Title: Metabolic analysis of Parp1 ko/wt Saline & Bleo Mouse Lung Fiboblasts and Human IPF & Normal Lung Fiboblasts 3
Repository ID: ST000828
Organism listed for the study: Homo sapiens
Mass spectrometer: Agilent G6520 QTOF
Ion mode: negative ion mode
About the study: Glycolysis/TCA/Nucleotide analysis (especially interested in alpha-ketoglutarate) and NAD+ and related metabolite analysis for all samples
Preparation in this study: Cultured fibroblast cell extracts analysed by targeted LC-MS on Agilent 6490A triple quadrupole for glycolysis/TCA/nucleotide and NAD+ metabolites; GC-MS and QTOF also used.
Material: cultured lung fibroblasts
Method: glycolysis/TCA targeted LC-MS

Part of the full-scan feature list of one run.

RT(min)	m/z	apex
33.13	116.073	7.7e2
33.13	274.053	7.1e2
33.13	982.326	5.7e2
33.13	339.023	5.5e2
33.15	174.989	8.1e2
33.15	271.086	7.0e2
33.15	234.922	6.5e2
33.15	796.016	5.9e2
33.15	336.898	5.3e2
33.17	253.214	9.4e2
33.17	116.973	9.2e2
33.17	968.999	6.9e2
33.17	242.178	5.1e2
33.17	325.186	5.0e2
33.17	387.017	4.4e2
33.18	209.934	7.3e2
33.18	725.515	5.3e2
33.20	249.972	7.3e2
33.22	274.047	9.2e2
33.22	158.081	4.6e2
33.23	312.906	8.9e2
33.23	332.914	5.1e2
33.23	436.084	4.6e2
33.23	963.001	4.5e2
33.25	884.005	7.2e2
33.25	325.014	6.7e2
33.25	345.009	5.2e2
33.25	150.936	4.8e2
33.25	985.002	4.5e2
33.27	709.940	5.4e2
33.27	469.944	4.8e2
33.27	286.100	4.4e2
33.28	347.008	7.2e2
33.28	345.090	6.4e2
33.28	982.509	4.9e2
33.30	262.066	6.1e2
33.30	195.029	5.5e2
33.30	92.928	4.7e2
33.32	253.218	9.1e2
33.32	177.040	6.8e2
33.32	354.851	4.9e2
33.32	352.853	4.6e2
33.33	121.034	9.8e2
33.33	999.019	7.6e2
33.33	223.019	5.5e2
33.35	209.065	7.2e2
33.35	211.065	6.0e2
33.35	828.986	5.4e2
33.37	715.967	6.6e2
33.37	325.185	5.4e2
33.38	757.979	7.2e2
33.38	174.986	6.3e2
33.38	1040.330	4.5e2
33.40	357.930	7.4e2
33.40	116.071	6.5e2
33.42	136.932	6.7e2
33.42	345.085	6.1e2
33.42	225.078	5.9e2
33.42	593.976	5.7e2
33.42	262.062	5.2e2
33.42	303.229	4.8e2
33.43	279.231	6.6e2
33.43	725.504	4.9e2
33.45	982.296	6.5e2
33.47	271.082	7.9e2
33.47	174.953	7.8e2
33.47	288.912	5.1e2
33.50	195.030	5.2e2
33.50	449.100	5.0e2
33.50	311.909	4.7e2
33.52	136.894	7.1e2
33.52	181.003	4.9e2
33.52	211.062	4.7e2
33.53	311.167	9.7e2
33.53	940.997	8.0e2
33.53	151.049	6.5e2
33.53	481.962	5.3e2
33.55	177.036	7.5e2
33.55	265.144	7.1e2
33.57	271.160	6.8e2
33.57	305.022	6.5e2
33.57	999.009	5.7e2
33.57	197.808	4.5e2
33.58	274.051	9.8e2
33.58	314.903	6.2e2
33.58	276.933	5.4e2
33.58	242.174	4.5e2
33.60	325.018	8.3e2
33.62	177.040	7.4e2
33.62	171.103	7.3e2
33.62	211.063	7.0e2
33.62	113.021	6.6e2
33.62	303.234	4.9e2
33.63	288.906	6.4e2
33.63	347.005	4.8e2
33.63	1006.981	4.6e2
33.65	249.973	7.6e2
33.65	262.059	5.4e2
33.65	305.248	4.7e2
33.67	174.955	7.7e2
33.67	150.935	5.0e2
33.68	388.822	6.2e2
33.68	727.530	5.0e2
33.70	234.001	6.2e2
33.70	365.029	5.6e2
33.72	136.891	8.0e2
33.73	311.167	9.6e2
33.73	183.004	7.5e2
33.73	357.933	7.0e2
33.73	725.512	6.7e2
33.73	136.935	6.7e2
33.73	286.103	5.1e2
33.75	253.218	9.1e2
33.77	715.977	6.9e2
33.77	449.098	5.1e2
33.77	724.102	4.7e2
33.78	113.021	4.5e2
33.80	150.933	6.9e2
33.80	603.956	6.3e2
33.82	347.009	7.2e2
33.82	796.019	7.0e2
33.82	1010.017	6.4e2
33.82	984.990	4.7e2
33.83	305.019	7.5e2
33.83	209.068	6.9e2
33.83	271.083	6.8e2
33.83	997.278	4.4e2
33.85	288.910	7.1e2
33.85	234.923	5.5e2
33.85	316.059	5.5e2
33.85	250.981	4.5e2
33.85	190.014	4.3e2
33.87	269.246	8.3e2
33.88	249.977	6.5e2
33.88	209.073	5.4e2
33.88	365.029	5.1e2
33.90	417.069	8.2e2
33.90	969.000	5.6e2
33.90	345.093	5.2e2
33.90	469.938	4.4e2
33.92	185.151	4.4e2
33.93	279.228	4.7e2
33.95	197.808	5.3e2
33.98	223.022	7.7e2
33.98	325.016	7.1e2
33.98	146.024	6.0e2
33.98	211.065	5.3e2
33.98	314.906	5.2e2
34.00	999.020	6.4e2
34.00	332.918	5.5e2
34.00	387.012	4.3e2
34.02	269.245	7.3e2
34.02	603.952	5.1e2
34.02	828.988	4.5e2
34.03	174.956	7.0e2
34.03	225.080	6.4e2
34.05	150.931	6.4e2
34.05	286.101	5.8e2
34.05	277.044	4.9e2
34.07	121.034	8.7e2
34.07	305.017	8.2e2
34.07	469.942	5.2e2
34.07	234.925	4.7e2
34.08	724.989	5.5e2
34.10	209.934	4.6e2
34.12	311.168	7.0e2
34.12	249.970	6.0e2
34.13	136.935	7.0e2
34.13	339.032	5.4e2
34.13	316.063	5.2e2
34.13	983.268	4.7e2
34.15	1062.009	9.0e2
34.15	299.002	8.7e2
34.15	1046.012	6.8e2
34.15	347.013	6.6e2
34.15	225.077	5.5e2
34.15	151.049	5.4e2
34.17	174.990	8.5e2
34.17	262.062	6.9e2
34.17	136.893	6.5e2
34.17	603.958	6.5e2
34.17	303.229	6.4e2
34.17	969.000	5.3e2
34.17	390.814	5.1e2
34.17	984.978	4.9e2
34.17	422.984	4.7e2
34.18	209.067	8.1e2
34.18	174.955	6.2e2
34.18	305.248	5.6e2
34.20	271.156	5.5e2
34.22	449.094	6.2e2
34.22	608.102	4.5e2
34.23	1007.992	8.8e2
34.23	271.083	6.2e2
34.23	357.935	5.3e2
34.23	303.233	5.3e2
34.23	388.818	5.0e2
34.25	332.914	7.2e2
34.25	329.090	5.1e2
34.27	347.091	5.4e2
